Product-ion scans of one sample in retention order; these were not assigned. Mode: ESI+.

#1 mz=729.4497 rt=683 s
727.5103 ... 7.4
666.4872 ... 9.1
664.4781 ... 8.3
663.4634 ... 13.1
662.4639 ... 43.3
661.4636 ... 100.0
659.4948 ... 8.4
658.5209 ... 12.7
658.4906 ... 11.8
601.4503 ... 7.3
591.5212 ... 9.9
549.3334 ... 8.4
542.4867 ... 10.9
512.3491 ... 10.3
470.3505 ... 10.0
453.3393 ... 7.9
358.2237 ... 7.2
351.2264 ... 8.0
322.1951 ... 7.2
314.2375 ... 6.8
308.2687 ... 7.3
264.1590 ... 6.7
225.0748 ... 25.0
207.0672 ... 9.9
184.0748 ... 10.9
141.1210 ... 6.9
133.0870 ... 7.0
80.9468 ... 7.2

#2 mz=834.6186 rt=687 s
832.5640 ... 14.6
831.5809 ... 12.2
773.5102 ... 15.2
578.5350 ... 10.7
536.3284 ... 11.5
476.3062 ... 22.0
435.2874 ... 20.8
423.1443 ... 10.9
406.1891 ... 34.3
401.2295 ... 10.4
365.1698 ... 10.3
364.1788 ... 60.1
348.1796 ... 11.4
346.2202 ... 9.8
346.1675 ... 100.0
333.0892 ... 11.4
328.1521 ... 19.6
318.1667 ... 14.7
300.1558 ... 11.7
296.1198 ... 21.8
275.1832 ... 9.6
272.1578 ... 9.8
260.1626 ... 11.9
231.2439 ... 10.6
216.9247 ... 10.1
147.0701 ... 10.1
110.0704 ... 11.4
101.0713 ... 84.6

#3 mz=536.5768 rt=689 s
536.5754 ... 100.0
492.5508 ... 7.8
477.3940 ... 8.6
360.0221 ... 7.2
345.9688 ... 7.4
300.0562 ... 22.6
299.0638 ... 28.1
287.1724 ... 7.8
284.2950 ... 7.9
283.3450 ... 8.2
283.3082 ... 8.2
282.3101 ... 9.2
282.2811 ... 21.0
281.2946 ... 9.1
281.0558 ... 13.2
277.2448 ... 7.3
264.2636 ... 13.6
263.2513 ... 8.0
262.2532 ... 34.9
254.2855 ... 10.4
234.1398 ... 7.4
225.0385 ... 7.6
223.1602 ... 7.2
168.0576 ... 9.0
167.0565 ... 7.7
150.0502 ... 11.8
149.0438 ... 17.5
123.1179 ... 9.6

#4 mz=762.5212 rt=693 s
762.5229 ... 20.6
760.5625 ... 13.8
760.4808 ... 8.8
759.5530 ... 30.4
758.5457 ... 32.7
698.5314 ... 6.1
649.4197 ... 7.3
646.4223 ... 6.2
642.5333 ... 7.4
507.2602 ... 5.6
495.1026 ... 7.4
425.3190 ... 5.4
295.1504 ... 5.3
266.1154 ... 5.5
265.1154 ... 10.6
261.0840 ... 6.2
226.0831 ... 6.6
223.1813 ... 5.3
219.1028 ... 5.4
218.9254 ... 9.0
216.9212 ... 5.6
186.0758 ... 8.7
185.0744 ... 20.6
184.0745 ... 100.0
124.0930 ... 5.8
102.0759 ... 5.3
101.0704 ... 5.3
86.0990 ... 5.8

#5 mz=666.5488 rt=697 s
664.4875 ... 9.8
663.4769 ... 10.6
558.3763 ... 43.9
551.3516 ... 7.9
550.3317 ... 8.1
446.2516 ... 15.9
294.1341 ... 17.3
278.1280 ... 7.8
277.1271 ... 6.5
276.1227 ... 100.0
273.1792 ... 6.0
267.1455 ... 7.6
250.1457 ... 8.9
248.1320 ... 8.4
238.0528 ... 7.1
233.1445 ... 6.9
232.1338 ... 6.9
228.1112 ... 6.0
206.1407 ... 6.0
204.1410 ... 41.9
202.1232 ... 13.8
176.1369 ... 6.7
175.1298 ... 9.8
174.1288 ... 8.8
150.0959 ... 12.6
147.1141 ... 7.2
121.0695 ... 10.5
91.0583 ... 6.6

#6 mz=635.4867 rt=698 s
635.4849 ... 100.0
633.7079 ... 11.1
633.6378 ... 10.5
633.5845 ... 12.5
633.5017 ... 69.4
633.4603 ... 20.9
633.4223 ... 11.3
632.4905 ... 28.1
577.3386 ... 10.1
574.5526 ... 10.5
564.3776 ... 10.9
510.5495 ... 9.4
481.8066 ... 12.5
425.2762 ... 9.4
399.3258 ... 9.6
353.2323 ... 15.8
339.2821 ... 14.4
335.3429 ... 10.5
321.2313 ... 11.7
191.1839 ... 9.4
191.0383 ... 11.3
190.1272 ... 15.0
187.1051 ... 12.3
162.1275 ... 12.1
161.1290 ... 9.6
161.0559 ... 9.4
137.0664 ... 10.7
109.0983 ... 10.3

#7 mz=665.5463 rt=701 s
663.4849 ... 7.3
662.4690 ... 6.7
364.2509 ... 4.7
295.1377 ... 7.1
294.1349 ... 20.0
277.1282 ... 23.4
276.1236 ... 100.0
266.1400 ... 8.0
250.1447 ... 11.2
248.1274 ... 12.6
234.1426 ... 4.5
232.1302 ... 5.5
230.1213 ... 4.9
220.1317 ... 7.8
205.1424 ... 15.5
204.1741 ... 4.7
204.1397 ... 81.7
203.1263 ... 4.8
202.1225 ... 9.5
177.1283 ... 8.1
174.1287 ... 13.0
150.0911 ... 8.8
147.1163 ... 14.2
146.0544 ... 4.6
122.0657 ... 6.5
121.0659 ... 7.3
118.0905 ... 4.6
66.0090 ... 5.2

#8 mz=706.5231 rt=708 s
706.5261 ... 100.0
704.5404 ... 16.7
702.6001 ... 12.9
639.4360 ... 14.4
595.3987 ... 17.7
594.4161 ... 25.2
587.4426 ... 13.4
586.4469 ... 35.3
566.7512 ... 14.4
563.5163 ... 13.6
531.3744 ... 21.6
522.6583 ... 13.2
518.3997 ... 20.0
500.3828 ... 16.2
494.3360 ... 12.7
482.2717 ... 12.5
433.3079 ... 13.4
392.2828 ... 17.2
371.3334 ... 12.7
335.2340 ... 14.6
315.1197 ... 15.3
260.1644 ... 15.8
260.1300 ... 28.5
184.0746 ... 70.6
162.1350 ... 13.6
124.0866 ... 20.7
98.9836 ... 14.1
98.9638 ... 21.2

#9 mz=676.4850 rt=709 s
676.4813 ... 100.0
674.6589 ... 25.9
674.5099 ... 19.9
673.5482 ... 19.2
673.4888 ... 18.2
653.8116 ... 18.8
624.4797 ... 19.9
616.5669 ... 29.9
615.4690 ... 20.9
614.4660 ... 27.9
592.4935 ... 23.6
564.3592 ... 24.2
563.3549 ... 47.8
550.3697 ... 17.8
505.1296 ... 22.6
451.2372 ... 34.3
370.0934 ... 18.8
311.2886 ... 19.5
283.1001 ... 19.5
282.2746 ... 18.8
274.1877 ... 20.5
264.2661 ... 19.5
254.0551 ... 21.5
211.0960 ... 22.2
167.1469 ... 26.9
109.1025 ... 23.9
105.0749 ... 29.6
95.0870 ... 18.8

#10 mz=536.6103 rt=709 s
536.6087 ... 100.0
492.5455 ... 8.8
479.2405 ... 8.3
476.4204 ... 9.0
432.4269 ... 13.9
393.3032 ... 7.9
392.3852 ... 10.3
364.1518 ... 10.3
309.3592 ... 7.9
304.9556 ... 10.3
299.3132 ... 8.1
283.2848 ... 11.5
282.2780 ... 9.2
280.3043 ... 10.1
279.2303 ... 9.0
270.3126 ... 9.5
268.2949 ... 11.7
266.2929 ... 10.3
257.2653 ... 9.5
254.2844 ... 25.9
254.2421 ... 10.3
252.1766 ... 7.9
237.1877 ... 8.3
226.2497 ... 8.3
197.9914 ... 13.3
170.0947 ... 8.8
162.9993 ... 8.6
116.9848 ... 9.9

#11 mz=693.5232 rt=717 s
693.5280 ... 100.0
691.5245 ... 26.0
690.7827 ... 11.5
690.4481 ... 13.3
631.6138 ... 13.3
629.4924 ... 12.0
604.4916 ... 14.2
549.4844 ... 13.1
544.5329 ... 13.7
436.2842 ... 12.0
411.2970 ... 11.3
406.1840 ... 14.6
392.2358 ... 12.9
367.1663 ... 13.3
365.1389 ... 12.4
351.3279 ... 12.4
339.2899 ... 13.5
324.3040 ... 12.9
320.2217 ... 12.4
276.1267 ... 14.4
270.2293 ... 13.3
269.2466 ... 12.4
218.9542 ... 12.4
163.1873 ... 15.7
135.1200 ... 14.0
117.0838 ... 14.9
115.0813 ... 13.5
109.1047 ... 15.3

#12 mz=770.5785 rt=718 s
438.2264 ... 25.1
437.2191 ... 35.7
382.1600 ... 40.2
381.1551 ... 79.0
363.1447 ... 20.6
353.1548 ... 21.7
341.1616 ... 26.0
335.1486 ... 55.0
325.0897 ... 63.7
319.2334 ... 15.5
308.0823 ... 27.6
307.1502 ... 23.5
307.0820 ... 100.0
305.1387 ... 21.4
289.0727 ... 17.9
286.1011 ... 16.7
285.0981 ... 88.5
283.0868 ... 23.9
268.0861 ... 16.1
267.0876 ... 83.5
265.0688 ... 18.1
263.0909 ... 39.4
261.0733 ... 17.9
235.0967 ... 25.0
219.0658 ... 15.7
217.0842 ... 19.8
184.0747 ... 19.2
147.0842 ... 16.9

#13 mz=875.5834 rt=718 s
875.5846 ... 100.0
873.6190 ... 42.9
872.6257 ... 53.6
871.7036 ... 8.0
871.6015 ... 10.8
816.6040 ... 8.9
812.6216 ... 8.1
812.5811 ... 10.3
811.6099 ... 7.9
810.7324 ... 8.3
760.4937 ... 9.9
715.5101 ... 8.8
703.4750 ... 8.8
589.4864 ... 8.9
533.3190 ... 11.5
421.1953 ... 8.3
420.1985 ... 19.7
374.1911 ... 10.3
350.1215 ... 9.7
334.1668 ... 12.8
331.2206 ... 14.0
326.1307 ... 8.3
325.1128 ... 14.3
323.1153 ... 36.9
308.0884 ... 8.5
305.1049 ... 13.1
290.8790 ... 9.1
259.0923 ... 8.0

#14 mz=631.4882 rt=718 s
631.4955 ... 100.0
629.7464 ... 14.7
629.5662 ... 11.6
629.5144 ... 17.3
601.5457 ... 15.2
585.5198 ... 13.9
547.5612 ... 12.1
510.0740 ... 13.7
463.3174 ... 11.3
439.3910 ... 12.4
411.3239 ... 13.7
376.2450 ... 12.9
375.2509 ... 15.0
319.2345 ... 13.1
313.2733 ... 14.2
284.2686 ... 12.9
281.2469 ... 11.6
277.1317 ... 13.1
264.2694 ... 14.2
246.1147 ... 15.5
240.2683 ... 16.5
192.1363 ... 12.1
167.0518 ... 17.0
163.1084 ... 21.1
162.0490 ... 12.1
145.1116 ... 18.6
125.1285 ... 18.3
95.0889 ... 12.1

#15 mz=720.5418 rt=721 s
720.5407 ... 100.0
718.5392 ... 19.3
717.5274 ... 15.7
609.4222 ... 15.2
608.4226 ... 76.8
577.5214 ... 26.8
576.5056 ... 27.9
566.3936 ... 14.8
559.5029 ... 13.5
518.4125 ... 18.7
497.2856 ... 16.1
496.2936 ... 24.0
437.2802 ... 13.5
436.2730 ... 13.5
390.2278 ... 13.5
371.3654 ... 13.5
340.1849 ... 13.1
324.1488 ... 20.4
323.3284 ... 14.0
320.1479 ... 13.7
291.0868 ... 14.2
278.1435 ... 18.5
265.1164 ... 15.2
216.1372 ... 16.1
179.1492 ... 17.6
160.1019 ... 14.0
160.0365 ... 13.3
95.0912 ... 19.5

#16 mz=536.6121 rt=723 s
536.6101 ... 100.0
534.5311 ... 10.7
524.2975 ... 12.3
520.6141 ... 12.9
494.5544 ... 11.8
492.5491 ... 16.9
482.5334 ... 15.4
442.2223 ... 12.5
429.0497 ... 16.0
425.4052 ... 14.0
415.8046 ... 15.6
383.2773 ... 14.3
382.3653 ... 17.1
336.3684 ... 23.2
311.2968 ... 11.8
299.3177 ... 11.2
284.3367 ... 12.1
284.2939 ... 11.2
282.3117 ... 10.7
282.2852 ... 12.1
248.0310 ... 11.4
233.1890 ... 10.5
233.0190 ... 11.0
164.9523 ... 15.4
148.0096 ... 14.0
140.1505 ... 11.4
128.1107 ... 14.3
99.1244 ... 12.3

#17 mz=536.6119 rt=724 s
536.6098 ... 100.0
533.6935 ... 14.4
533.4593 ... 12.1
492.5443 ... 23.9
452.3925 ... 13.2
439.4348 ... 13.0
428.7660 ... 12.3
424.4163 ... 13.2
400.9862 ... 11.6
400.7236 ... 11.8
396.3940 ... 14.4
382.3831 ... 11.6
337.3644 ... 11.6
336.3657 ... 20.4
324.3233 ... 13.7
321.0987 ... 14.4
299.3215 ... 11.8
285.2964 ... 14.8
284.2951 ... 21.1
282.3205 ... 28.3
282.2833 ... 30.2
281.2949 ... 14.4
274.1857 ... 13.9
256.2695 ... 15.3
254.2972 ... 12.1
212.9986 ... 14.1
116.1097 ... 16.0
111.1306 ... 16.7

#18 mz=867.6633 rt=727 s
864.5900 ... 7.5
678.5012 ... 9.3
604.4175 ... 8.9
548.3585 ... 9.8
509.3079 ... 16.4
493.2981 ... 7.6
492.2950 ... 8.1
453.2486 ... 9.8
437.2337 ... 8.8
436.2349 ... 11.0
434.2112 ... 10.8
397.1884 ... 25.1
381.1699 ... 9.1
380.1732 ... 25.9
379.1758 ... 28.9
378.1515 ... 10.9
363.1585 ... 8.6
362.1634 ... 35.4
360.1527 ... 10.0
341.1261 ... 9.1
335.2268 ... 9.3
324.1138 ... 11.6
323.1143 ... 100.0
311.1218 ... 11.2
306.0988 ... 8.6
229.0932 ... 8.0
200.9505 ... 7.5
141.0765 ... 7.9

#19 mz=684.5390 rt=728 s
682.5756 ... 6.8
438.2258 ... 5.9
425.2635 ... 14.6
400.2807 ... 6.3
400.2370 ... 6.0
314.1329 ... 7.0
313.1304 ... 11.1
307.1935 ... 8.7
295.1141 ... 17.6
282.3218 ... 6.8
269.1262 ... 6.9
258.0745 ... 7.1
257.0669 ... 13.8
241.0797 ... 9.8
240.0577 ... 13.2
239.0557 ... 100.0
238.8933 ... 6.2
238.8565 ... 8.7
223.0561 ... 6.2
222.0479 ... 6.7
221.1276 ... 6.2
221.0466 ... 29.9
195.0627 ... 10.8
178.1207 ... 6.0
177.0545 ... 10.7
167.0315 ... 6.0
149.0601 ... 18.6
114.9918 ... 6.5

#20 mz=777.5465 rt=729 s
777.5508 ... 83.9
775.5351 ... 100.0
775.2158 ... 7.7
774.5827 ... 12.3
721.4711 ... 26.9
664.4143 ... 13.0
661.4390 ... 7.7
597.4896 ... 16.5
575.5026 ... 11.7
488.4279 ... 8.3
455.9923 ... 8.4
449.3523 ... 8.3
433.1225 ... 7.7
321.1429 ... 9.1
290.1455 ... 9.5
285.0986 ... 23.4
267.0873 ... 32.3
254.1475 ... 9.1
249.0743 ... 17.9
242.1211 ... 8.4
241.0089 ... 8.0
222.1339 ... 11.4
221.0736 ... 8.2
216.9167 ... 14.5
203.0727 ... 7.8
168.1072 ... 7.8
146.9837 ... 24.3
114.1047 ... 7.5

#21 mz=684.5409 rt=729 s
603.6940 ... 9.3
425.2526 ... 9.7
415.2325 ... 8.2
351.1829 ... 12.9
335.2201 ... 9.0
314.1305 ... 12.4
313.1284 ... 26.4
296.1242 ... 7.8
295.1149 ... 10.5
289.1091 ... 7.8
259.0768 ... 7.9
258.0699 ... 22.6
257.0696 ... 17.2
241.0711 ... 9.9
240.0626 ... 21.9
239.1044 ... 8.0
239.0564 ... 100.0
221.0981 ... 8.3
221.0430 ... 19.6
213.1112 ... 8.0
197.0531 ... 8.2
193.0802 ... 9.4
193.0481 ... 10.5
181.1339 ... 8.5
157.1051 ... 8.0
150.0617 ... 7.8
149.0582 ... 19.7
99.0906 ... 7.8

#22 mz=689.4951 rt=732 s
689.4939 ... 100.0
687.5208 ... 3.3
633.4220 ... 2.6
579.3799 ... 4.9
578.4308 ... 5.5
578.3721 ... 9.0
577.3675 ... 36.8
558.7666 ... 2.8
516.5086 ... 2.8
466.2444 ... 4.0
465.2463 ... 6.2
411.0208 ... 2.5
370.0085 ... 2.8
315.1755 ... 2.8
297.1203 ... 2.5
242.0630 ... 2.8
241.0694 ... 3.1
239.0612 ... 3.3
236.0620 ... 2.5
222.2160 ... 2.6
222.0471 ... 2.5
212.0698 ... 2.6
191.1590 ... 2.6
177.0551 ... 2.7
163.0033 ... 3.9
158.9611 ... 2.5
123.0204 ... 3.0
89.0601 ... 2.8

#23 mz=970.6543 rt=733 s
970.6545 ... 100.0
968.6038 ... 16.9
967.6215 ... 33.0
966.7558 ... 13.0
957.7100 ... 14.1
944.0591 ... 15.2
911.6236 ... 18.3
834.5680 ... 12.7
833.5863 ... 11.8
780.5457 ... 16.1
735.5603 ... 13.2
711.1658 ... 16.1
510.3065 ... 14.4
493.2446 ... 13.2
492.2563 ... 18.0
419.1898 ... 12.4
418.1778 ... 18.0
401.1667 ... 13.2
380.9553 ... 12.1
328.1917 ... 13.0
324.9443 ... 12.1
306.1642 ... 11.8
304.9168 ... 14.4
233.0238 ... 16.6
203.1200 ... 18.0
201.1333 ... 16.3
168.0988 ... 14.6
124.0854 ... 14.4

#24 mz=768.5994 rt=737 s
686.1157 ... 21.6
627.5341 ... 27.5
554.4041 ... 25.3
519.3729 ... 22.8
442.2843 ... 30.0
425.2736 ... 32.5
424.2695 ... 60.6
396.4275 ... 22.5
396.2022 ... 37.5
391.2851 ... 37.5
378.1923 ... 28.8
352.2036 ... 25.9
339.1321 ... 31.2
334.1985 ... 40.6
322.2075 ... 27.5
322.1317 ... 100.0
306.1959 ... 21.6
304.1205 ... 39.1
294.1333 ... 23.4
279.1382 ... 25.9
279.0870 ... 47.8
278.1914 ... 23.4
278.1391 ... 71.6
276.1185 ... 21.9
250.1388 ... 21.3
195.0930 ... 23.4
158.9639 ... 25.0
145.0588 ... 21.3

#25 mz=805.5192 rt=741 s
805.5212 ... 100.0
803.6541 ... 22.1
803.5986 ... 18.5
803.5641 ... 18.2
762.6263 ... 12.9
749.5083 ... 20.3
737.5133 ... 13.9
736.5323 ... 13.6
735.4526 ... 14.1
689.6455 ... 16.7
678.4252 ... 16.2
623.4980 ... 14.1
622.5198 ... 13.1
621.4868 ... 14.1
557.8696 ... 13.1
548.4304 ... 12.3
546.3979 ... 12.3
515.9306 ... 15.9
493.4383 ... 15.4
395.9344 ... 13.4
336.1475 ... 13.1
264.2754 ... 13.6
250.2165 ... 12.1
184.0727 ... 60.2
177.1107 ... 15.9
167.0746 ... 11.8
154.0548 ... 14.1
138.1099 ... 19.5

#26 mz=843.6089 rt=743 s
843.6079 ... 100.0
840.7115 ... 11.1
823.7203 ... 11.7
783.5765 ... 16.5
782.6656 ... 11.7
780.5414 ... 15.9
773.5884 ... 11.7
762.6102 ... 11.7
683.5231 ... 11.5
656.6178 ... 14.6
640.7913 ... 11.7
612.9664 ... 11.7
605.5770 ... 16.3
594.0633 ... 11.5
524.3523 ... 12.0
480.2481 ... 10.9
404.1407 ... 12.4
355.1660 ... 12.8
349.2604 ... 11.3
301.1295 ... 11.7
298.9740 ... 10.9
236.0359 ... 11.7
232.9008 ... 14.3
190.0185 ... 13.7
177.1223 ... 12.6
118.0951 ... 14.1
110.0731 ... 15.9
90.9806 ... 13.9

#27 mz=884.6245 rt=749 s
884.6278 ... 100.0
826.6234 ... 5.1
824.6005 ... 7.5
816.5475 ... 5.0
812.5025 ... 5.9
785.3095 ... 4.9
773.5110 ... 5.6
755.5273 ... 5.7
649.4785 ... 5.1
449.2399 ... 7.7
448.2274 ... 10.9
446.7948 ... 5.8
421.1480 ... 5.3
400.2578 ... 5.6
393.2181 ... 6.5
392.1712 ... 10.9
376.1656 ... 8.5
375.2254 ... 6.8
374.1602 ... 7.1
353.1648 ... 4.9
337.1252 ... 6.0
329.1559 ... 4.9
303.1890 ... 5.1
279.0919 ... 9.6
261.0713 ... 5.8
217.1028 ... 4.9
213.1174 ... 4.8
201.1993 ... 5.3

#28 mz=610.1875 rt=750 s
608.4905 ... 9.3
566.2845 ... 9.7
463.0364 ... 9.3
418.9915 ... 10.7
415.0283 ... 17.6
373.0802 ... 12.0
358.0900 ... 13.0
357.0754 ... 21.2
356.0691 ... 16.6
355.0695 ... 100.0
334.3221 ... 8.7
300.0643 ... 8.9
299.0596 ... 19.2
287.0121 ... 17.3
286.0116 ... 9.6
281.0543 ... 15.0
273.1461 ... 9.4
267.0041 ... 12.4
264.2702 ... 10.9
263.8729 ... 9.0
254.2806 ... 9.0
240.0923 ... 8.6
239.0958 ... 34.5
226.9476 ... 12.9
225.0482 ... 8.4
221.0904 ... 10.4
206.9008 ... 9.9
149.0515 ... 9.0

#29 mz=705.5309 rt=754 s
705.5316 ... 33.3
703.5899 ... 12.7
703.5119 ... 42.6
684.5217 ... 10.4
639.4888 ... 33.7
631.8963 ... 8.6
592.3857 ... 14.4
569.0086 ... 8.9
567.4453 ... 9.6
520.3688 ... 12.4
477.7172 ... 9.5
473.9880 ... 10.5
435.2864 ... 9.0
371.7385 ... 11.8
359.1946 ... 8.9
309.2638 ... 11.9
301.2068 ... 9.5
297.0952 ... 9.6
281.1927 ... 9.2
279.1972 ... 16.9
263.9584 ... 10.8
262.8551 ... 10.1
248.8816 ... 9.3
226.9508 ... 9.9
223.9466 ... 9.6
200.1672 ... 8.6
184.0719 ... 100.0
180.0805 ... 8.7

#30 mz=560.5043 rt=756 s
560.5035 ... 100.0
558.5573 ... 18.7
557.2054 ... 9.4
542.5012 ... 10.4
481.7298 ... 10.9
460.7805 ... 9.6
448.2366 ... 9.6
417.2403 ... 9.8
373.0371 ... 14.7
369.0129 ... 9.8
353.9191 ... 11.9
328.9463 ... 9.4
297.2815 ... 9.1
290.0023 ... 9.4
250.2522 ... 9.6
248.1278 ... 11.3
226.9475 ... 22.3
226.8846 ... 10.9
218.9207 ... 11.7
194.0842 ... 11.1
190.0277 ... 11.7
181.9081 ... 10.0
158.9669 ... 9.6
135.0047 ... 15.7
132.9890 ... 11.1
124.0904 ... 9.8
90.9767 ... 12.3
80.9455 ... 11.9

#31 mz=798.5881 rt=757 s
798.5833 ... 100.0
796.5275 ... 16.7
731.5563 ... 10.5
709.4402 ... 11.4
701.5311 ... 11.4
661.6372 ... 10.3
655.5665 ... 12.1
614.5352 ... 10.1
561.5082 ... 16.7
491.0093 ... 11.2
485.8342 ... 11.7
455.3253 ... 9.9
421.8769 ... 10.3
410.2886 ... 11.0
349.1626 ... 11.7
305.1605 ... 10.5
279.1208 ... 14.0
275.0871 ... 10.3
271.0861 ... 11.0
260.1618 ... 15.3
259.1532 ... 14.4
249.1145 ... 11.9
247.1856 ... 11.0
233.1791 ... 10.5
226.9579 ... 11.7
181.0462 ... 10.3
150.0913 ... 11.5
139.1494 ... 13.3

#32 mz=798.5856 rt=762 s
798.5842 ... 100.0
740.5021 ... 4.0
687.4692 ... 5.6
686.4559 ... 6.9
612.5106 ... 4.0
561.6182 ... 4.1
395.2131 ... 4.4
353.1553 ... 3.8
349.2067 ... 3.7
348.1440 ... 5.0
343.7748 ... 4.0
321.1752 ... 4.8
309.1301 ... 8.3
303.1434 ... 4.5
302.1465 ... 3.8
293.1035 ... 4.1
263.2586 ... 4.5
260.1632 ... 11.6
253.0746 ... 8.5
237.0711 ... 4.0
235.0584 ... 3.9
201.1391 ... 3.7
183.0486 ... 3.9
181.0538 ... 9.3
135.0458 ... 4.0
121.0988 ... 4.2
118.0889 ... 4.4
96.9236 ... 3.9

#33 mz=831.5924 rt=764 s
831.5873 ... 100.0
829.6271 ... 12.9
829.4130 ... 13.1
762.5106 ... 21.0
761.5588 ... 20.2
720.4513 ... 16.0
719.4589 ... 18.4
704.5546 ... 13.6
703.5077 ... 26.5
666.9690 ... 20.5
645.4735 ... 18.4
591.5477 ... 12.9
569.4789 ... 13.6
506.8723 ... 15.7
499.4127 ... 15.5
460.3174 ... 13.6
363.9044 ... 13.9
345.1173 ... 13.9
325.0976 ... 18.4
311.2949 ... 15.5
307.0798 ... 17.3
279.0869 ... 14.2
249.1515 ... 13.4
184.1042 ... 13.6
184.0757 ... 20.2
165.1122 ... 14.4
148.0843 ... 19.2
133.0755 ... 13.4

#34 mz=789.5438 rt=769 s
789.5507 ... 98.0
787.6022 ... 66.4
786.5054 ... 14.8
747.4819 ... 17.3
729.5110 ... 13.9
725.5778 ... 17.7
649.5151 ... 19.1
625.5243 ... 12.3
531.3625 ... 13.7
506.3479 ... 15.0
505.3485 ... 15.2
404.2037 ... 29.1
348.1447 ... 100.0
330.1361 ... 13.4
297.0943 ... 40.8
291.0616 ... 11.9
279.0863 ... 29.2
262.2113 ... 12.6
258.1474 ... 14.4
235.1041 ... 11.7
226.9526 ... 18.1
216.9278 ... 12.6
184.0748 ... 33.9
181.0510 ... 18.4
163.1133 ... 13.0
157.1269 ... 22.9
124.0891 ... 26.5
110.0801 ... 16.2

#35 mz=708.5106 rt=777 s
706.5216 ... 5.3
705.5847 ... 5.7
705.5147 ... 20.4
704.5186 ... 5.4
666.4574 ... 9.4
665.4654 ... 6.4
664.4581 ... 50.7
663.4529 ... 81.1
640.4871 ... 5.2
609.3975 ... 11.8
608.3959 ... 46.1
607.3912 ... 100.0
591.5078 ... 5.4
553.3367 ... 8.3
552.3334 ... 39.7
551.3270 ... 99.2
549.9082 ... 6.2
546.4456 ... 5.4
496.2693 ... 23.8
495.2643 ... 41.9
477.2713 ... 5.8
439.2051 ... 9.8
379.2083 ... 5.7
264.2759 ... 5.3
245.1241 ... 5.1
229.1443 ... 5.4
185.0823 ... 9.2
184.0742 ... 7.5

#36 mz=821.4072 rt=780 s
819.5009 ... 10.4
760.4960 ... 16.5
722.5302 ... 11.7
687.4289 ... 28.4
686.4418 ... 58.4
685.4332 ... 100.0
434.3265 ... 11.0
385.4467 ... 10.8
325.0923 ... 10.1
311.3062 ... 11.7
242.9256 ... 10.4
230.0419 ... 12.1
226.9519 ... 13.2
184.0769 ... 14.5
163.1007 ... 17.6
162.1017 ... 17.0
161.1113 ... 12.5
161.0872 ... 10.6
158.1353 ... 10.8
157.1245 ... 13.4
156.1382 ... 40.8
156.1137 ... 25.1
155.1165 ... 10.4
155.0807 ... 10.8
154.1365 ... 11.4
154.0921 ... 11.2
138.0938 ... 10.8
76.9416 ... 12.5

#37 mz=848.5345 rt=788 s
844.4449 ... 19.4
836.6473 ... 18.8
785.5771 ... 17.3
783.5662 ... 17.9
782.5569 ... 32.5
781.5427 ... 23.0
780.5537 ... 100.0
721.4901 ... 42.4
661.6057 ... 34.6
641.7485 ... 16.7
617.5074 ... 34.9
420.3704 ... 22.7
320.9467 ... 19.4
218.9240 ... 20.6
205.1050 ... 17.0
189.1174 ... 34.6
188.1158 ... 21.5
187.1319 ... 18.8
186.1201 ... 26.0
186.1021 ... 19.1
186.0810 ... 18.8
184.0770 ... 28.1
182.0867 ... 17.6
180.0005 ... 17.6
175.0899 ... 17.9
156.9499 ... 17.9
154.0546 ... 17.3
146.9788 ... 17.6

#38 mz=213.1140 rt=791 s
213.1136 ... 100.0
201.0993 ... 11.5
198.0918 ... 8.8
197.1108 ... 7.9
197.0795 ... 8.8
196.0889 ... 9.0
185.0953 ... 9.9
173.1227 ... 13.0
173.0974 ... 29.1
172.0882 ... 9.9
170.0742 ... 9.0
158.0702 ... 8.8
157.0690 ... 8.5
156.0546 ... 8.5
152.0822 ... 7.9
146.0823 ... 29.0
145.0736 ... 15.6
144.0619 ... 9.8
132.0688 ... 8.5
131.0599 ... 16.9
129.0430 ... 9.1
119.0706 ... 7.9
109.0732 ... 8.5
108.0686 ... 7.9
106.0489 ... 8.7
104.0527 ... 10.8
92.0506 ... 9.3
81.0543 ... 11.8

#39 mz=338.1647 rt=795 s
336.1906 ... 17.7
297.1283 ... 11.5
296.1972 ... 17.1
296.1510 ... 100.0
255.1247 ... 26.4
254.1389 ... 22.5
238.1033 ... 13.4
237.2764 ... 11.7
237.1184 ... 13.6
230.1436 ... 23.2
227.1355 ... 14.5
220.1011 ... 14.1
214.1009 ... 19.3
197.0711 ... 13.2
189.1117 ... 11.5
187.1269 ... 11.7
186.1031 ... 23.8
179.1165 ... 12.1
173.0682 ... 13.2
169.0721 ... 17.3
162.0742 ... 11.9
157.0623 ... 12.3
151.1060 ... 14.9
149.0798 ... 21.9
148.0874 ... 12.8
109.0485 ... 11.9
108.0668 ... 11.5
79.0412 ... 13.9

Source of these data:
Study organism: Homo sapiens
Mass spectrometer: maXis
Preparation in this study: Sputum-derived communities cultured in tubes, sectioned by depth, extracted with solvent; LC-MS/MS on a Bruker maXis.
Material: sputum culture section
Treatment: untreated
Study: 3D WinCF Tubes
Keywords: cystic fibrosis
MassIVE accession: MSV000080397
